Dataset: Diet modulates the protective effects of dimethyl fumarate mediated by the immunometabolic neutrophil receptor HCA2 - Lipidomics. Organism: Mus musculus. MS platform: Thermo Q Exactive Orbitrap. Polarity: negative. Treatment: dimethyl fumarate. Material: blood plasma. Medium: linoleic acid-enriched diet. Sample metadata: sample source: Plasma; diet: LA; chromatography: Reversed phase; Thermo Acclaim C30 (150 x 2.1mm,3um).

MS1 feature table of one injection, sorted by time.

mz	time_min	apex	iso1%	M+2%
663.474	4.85	6.0e5	38	8
603.453	4.85	5.5e5	36	8
381.175	4.85	2.8e5	-	-
734.505	4.85	1.9e5	41	-
701.528	4.85	1.4e5	52	-
734.425	4.85	1.4e5	39	-
802.413	4.85	1.0e5	41	-
731.462	4.85	8.8e4	-	-
870.401	4.85	8.5e4	43	-
938.388	4.85	7.2e4	43	-
729.181	4.85	6.2e4	-	-
1006.376	4.85	6.2e4	46	-
867.438	4.85	5.8e4	39	-
1074.363	4.85	5.3e4	30	-
730.181	4.85	4.9e4	-	-
935.425	4.85	4.8e4	48	-
1072.309	4.85	4.4e4	-	-
1233.697	4.88	1.9e5	71	-
1041.636	4.88	7.7e4	-	-
689.489	4.92	4.6e5	-	-
629.467	4.92	3.3e5	39	-
958.571	4.92	2.3e5	60	21
1460.779	4.92	7.3e4	-	-
757.477	4.92	7.0e4	-	-
825.465	4.92	6.2e4	-	-
691.496	4.92	3.9e4	-	-
1382.706	4.97	2.0e5	-	-
760.520	4.97	7.6e4	-	-
577.318	5.00	6.7e5	33	-
425.364	5.00	5.0e5	33	-
987.620	5.00	2.3e5	80	-
293.176	5.00	2.3e5	-	-
603.391	5.00	2.0e5	-	-
407.353	5.00	2.0e5	-	-
663.250	5.00	1.8e5	-	-
547.307	5.00	1.7e5	-	-
900.276	5.00	1.7e5	-	-
300.005	5.00	1.5e5	-	-
465.358	5.00	1.5e5	-	-
781.470	5.00	1.4e5	-	-
